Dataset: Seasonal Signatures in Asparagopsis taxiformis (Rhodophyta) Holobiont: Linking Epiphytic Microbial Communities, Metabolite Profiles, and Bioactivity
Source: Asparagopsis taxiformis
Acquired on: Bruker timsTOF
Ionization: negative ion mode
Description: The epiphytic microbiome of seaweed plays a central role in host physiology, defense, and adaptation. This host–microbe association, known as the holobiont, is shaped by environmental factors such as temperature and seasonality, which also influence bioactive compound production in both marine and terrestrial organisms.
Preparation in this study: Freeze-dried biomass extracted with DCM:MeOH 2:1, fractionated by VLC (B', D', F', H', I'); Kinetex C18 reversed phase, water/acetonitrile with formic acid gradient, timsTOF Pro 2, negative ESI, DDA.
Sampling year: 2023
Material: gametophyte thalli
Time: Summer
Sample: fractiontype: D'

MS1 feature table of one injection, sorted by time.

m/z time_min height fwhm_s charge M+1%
546.6282 4.05 1.6e3 34 - -
340.7510 4.07 1.1e3 7 - -
929.3747 4.08 3.8e3 32 - -
224.8780 4.10 3.1e3 28 - -
931.3723 4.12 3.8e3 32 - -
587.6174 4.12 2.0e3 34 - -
933.3699 4.14 2.2e3 31 - -
226.8750 4.17 1.4e3 25 - -
374.6892 4.17 1.3e3 13 - -
238.8264 4.19 1.9e3 13 - -
278.8082 4.19 1.3e3 11 - -
414.7514 4.21 2.1e3 47 - -
215.8493 4.22 1.5e3 52 - -
164.8996 4.26 1.6e3 25 - -
276.9375 4.28 1.6e3 8 - -
420.1891 4.29 2.6e3 6 - -
442.6599 4.31 2.5e3 45 - -
530.6651 4.31 2.4e3 40 - -
465.6704 4.33 2.5e3 38 - -
467.6687 4.35 2.4e3 36 - -
616.5600 4.35 2.2e3 18 - -
526.6683 4.37 5.7e3 34 - -
210.8877 4.37 3.5e3 31 - -
570.5725 4.37 2.5e3 18 - -
546.5920 4.37 1.1e3 8 - -
568.5746 4.39 3.0e3 19 - -
932.3397 4.39 2.9e3 18 - -
592.5803 4.39 2.7e3 21 - -
196.8432 4.39 1.8e3 13 - -
572.5723 4.39 1.6e3 11 - -
618.5598 4.39 1.5e3 5 - -
444.6577 4.41 2.6e3 33 - -
594.5783 4.41 2.5e3 22 - -
614.5620 4.41 2.4e3 16 - -
524.6697 4.41 2.2e3 39 - -
930.3407 4.41 2.1e3 23 - -
934.3375 4.41 2.0e3 18 - -
566.5761 4.41 1.7e3 14 - -
162.9015 4.41 1.7e3 31 - -
446.6562 4.43 1.7e3 16 - -
